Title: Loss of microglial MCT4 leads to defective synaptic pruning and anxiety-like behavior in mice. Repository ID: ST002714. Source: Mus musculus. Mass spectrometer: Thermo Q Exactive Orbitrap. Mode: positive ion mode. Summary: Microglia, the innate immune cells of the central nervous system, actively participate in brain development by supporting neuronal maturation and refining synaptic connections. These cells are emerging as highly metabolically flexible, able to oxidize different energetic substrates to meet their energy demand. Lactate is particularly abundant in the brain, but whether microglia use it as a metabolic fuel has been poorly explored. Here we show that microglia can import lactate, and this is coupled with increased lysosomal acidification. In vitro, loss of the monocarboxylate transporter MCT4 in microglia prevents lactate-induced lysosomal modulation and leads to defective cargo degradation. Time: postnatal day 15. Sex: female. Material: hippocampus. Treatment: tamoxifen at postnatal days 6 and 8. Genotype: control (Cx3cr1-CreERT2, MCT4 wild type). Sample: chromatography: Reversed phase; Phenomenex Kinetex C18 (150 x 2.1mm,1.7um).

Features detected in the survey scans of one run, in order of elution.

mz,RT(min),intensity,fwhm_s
110.016,0.76,1.6e5,4
98.036,0.76,1.0e5,6
106.520,0.76,9.4e4,3
93.034,0.76,7.7e4,3
177.958,0.76,3.9e5,35
291.907,0.76,3.5e5,5
239.935,0.76,2.3e5,9
332.934,0.76,1.4e5,4
242.525,0.76,1.4e5,4
154.984,0.76,1.4e5,9
372.040,0.76,1.4e5,5
275.935,0.76,1.4e5,5
197.001,0.76,1.2e5,4
500.951,0.76,1.1e5,7
212.012,0.76,8.6e4,4
214.026,0.76,7.6e4,3
164.930,0.76,6.5e4,2
139.503,0.76,5.8e4,4
134.997,0.76,5.6e4,2
86.953,0.76,5.0e4,3
110.017,0.77,1.6e5,4
76.076,0.77,1.3e5,8
428.028,0.77,1.3e5,8
90.977,0.77,9.9e4,5
182.977,0.77,9.0e4,17
111.023,0.77,8.2e4,2
182.029,0.78,1.8e5,5
214.518,0.78,1.3e5,10
448.979,0.78,7.9e4,10
136.931,0.78,5.7e4,4
94.012,0.78,8.6e4,4
484.978,0.78,6.5e4,4
86.026,0.79,4.4e5,7
229.975,0.79,4.3e5,9
222.504,0.79,3.0e5,13
444.001,0.79,2.6e5,10
214.003,0.79,2.1e5,13
122.974,0.79,1.3e5,8
271.916,0.79,6.9e4,4
117.102,0.79,6.4e4,2
90.529,0.79,5.8e4,4
272.970,0.79,5.6e4,4
224.949,0.79,5.2e4,3
288.942,0.79,1.3e5,14
243.017,0.81,1.2e5,6
223.523,0.81,1.0e5,16
172.977,0.81,6.5e5,13
194.036,0.81,3.0e5,3
346.038,0.81,1.3e5,2
311.090,0.81,9.3e4,3
233.059,0.81,9.0e4,4
656.138,0.81,8.0e4,3
98.016,0.81,6.3e4,4
224.480,0.81,5.8e4,2
190.988,0.81,5.4e4,3
328.916,0.81,5.4e4,3
85.028,0.81,5.3e4,3
173.523,0.82,2.0e5,2
182.528,0.82,1.3e5,3
352.055,0.82,8.7e4,4
76.022,0.82,7.9e4,3
332.069,0.82,5.3e4,2
311.979,0.83,1.6e5,9
156.518,0.83,1.5e5,3
220.507,0.83,1.3e5,3
308.109,0.83,1.3e5,3
260.008,0.83,1.1e5,3
173.034,0.83,1.0e5,2
537.058,0.83,7.3e4,2
208.191,0.83,5.9e4,3
307.083,0.83,4.0e5,3
133.032,0.83,3.8e5,2
123.060,0.83,3.1e5,2
123.060,0.83,2.9e5,7
373.085,0.83,2.7e5,2
246.019,0.83,1.9e5,3
368.978,0.83,1.8e5,3
353.006,0.83,1.5e5,3
138.043,0.83,1.4e5,3
230.009,0.83,1.4e5,9
231.029,0.83,1.2e5,4
281.528,0.83,1.2e5,4
181.006,0.83,1.1e5,3
231.991,0.83,1.0e5,3
274.972,0.83,9.8e4,5
578.022,0.83,9.6e4,3
190.003,0.83,8.9e4,5
312.028,0.83,8.0e4,4
104.053,0.83,7.5e4,1
195.531,0.83,7.1e4,1
284.134,0.83,6.8e4,5
164.991,0.83,6.7e4,5
562.049,0.83,6.5e4,2
117.066,0.83,6.4e4,56
347.040,0.83,6.3e4,2
166.991,0.83,6.2e4,3
255.029,0.84,7.8e5,3
195.029,0.84,6.9e5,2
220.019,0.84,6.5e5,3
405.023,0.84,5.9e5,2
213.018,0.84,5.4e5,3
185.985,0.84,5.2e5,4
135.003,0.84,4.6e5,8
211.039,0.84,4.3e5,3
327.952,0.84,4.0e5,10
389.050,0.84,3.5e5,2
203.996,0.84,3.1e5,3
170.013,0.84,2.6e5,3
216.018,0.84,2.4e5,4
225.016,0.84,2.4e5,3
193.029,0.84,2.3e5,4
188.023,0.84,2.1e5,3
320.007,0.84,2.1e5,2
254.045,0.84,1.8e5,2
218.024,0.84,1.7e5,3
297.962,0.84,1.7e5,3
115.964,0.84,1.7e5,4
152.002,0.84,1.7e5,3
202.029,0.84,1.7e5,4
199.017,0.84,1.6e5,3
152.521,0.84,1.6e5,3
205.029,0.84,1.6e5,2
524.103,0.84,1.6e5,2
174.992,0.84,1.5e5,4
296.056,0.84,1.4e5,3
290.045,0.84,1.3e5,2
174.034,0.84,1.3e5,5
283.962,0.84,1.3e5,8
149.033,0.84,1.3e5,3
190.964,0.84,1.2e5,3
230.983,0.84,1.2e5,4
212.946,0.84,1.2e5,9
242.502,0.84,1.1e5,2
232.013,0.84,1.1e5,6
427.005,0.84,1.1e5,2
304.034,0.84,1.1e5,2
269.006,0.84,1.1e5,3
193.002,0.84,1.1e5,4
233.113,0.84,1.1e5,1
318.999,0.84,9.7e4,3
137.525,0.84,9.7e4,3
301.034,0.84,9.5e4,2
242.935,0.84,9.5e4,2
275.980,0.84,8.9e4,3
395.067,0.84,8.8e4,2
208.999,0.84,8.6e4,2
295.066,0.84,8.2e4,2
174.024,0.84,8.1e4,2
177.007,0.84,7.5e4,6
250.488,0.84,7.4e4,2
123.062,0.84,7.3e4,6
281.990,0.84,6.6e4,3
116.510,0.84,6.4e4,7
187.985,0.84,6.0e4,3
306.978,0.84,5.7e4,2
222.033,0.84,5.7e4,2
289.034,0.84,5.6e4,2
312.004,0.84,5.5e4,3
115.029,0.84,6.1e5,3
126.537,0.84,3.9e5,3
153.041,0.84,2.6e5,2
106.023,0.84,2.5e5,4
113.035,0.84,2.5e5,2
136.005,0.84,1.4e5,5
103.521,0.84,1.2e5,3
245.077,0.84,1.1e5,2
326.016,0.84,6.8e4,2
262.024,0.84,6.0e4,1
248.149,0.85,1.0e5,4
268.104,0.85,1.6e5,2
98.509,0.85,9.6e4,8
123.044,0.86,1.7e5,7
119.049,0.86,8.3e4,6
212.053,0.86,6.8e4,7
190.988,0.86,6.3e4,6
211.941,0.87,4.7e5,51
331.915,0.87,1.1e5,7
154.059,0.88,2.5e5,8
215.016,0.88,2.2e5,11
100.033,0.88,1.5e5,8
168.013,0.88,1.3e5,11
190.071,0.88,1.1e5,6
170.033,0.88,6.9e4,4
182.962,0.88,3.9e4,2
222.023,0.88,5.7e4,8
136.048,0.89,1.7e5,6
154.985,0.89,1.1e5,3
154.942,0.89,6.0e4,27
280.962,0.89,5.4e4,3
157.086,0.89,4.5e4,14
70.065,0.89,4.0e4,2
115.964,0.89,2.1e5,2
110.017,0.89,1.5e5,6
287.980,0.89,1.4e5,13
154.984,0.89,1.3e5,10
332.933,0.89,5.1e4,13
242.536,0.89,4.9e4,2
107.529,0.89,4.9e4,1
141.953,0.89,4.6e4,6
140.522,0.89,4.5e4,8
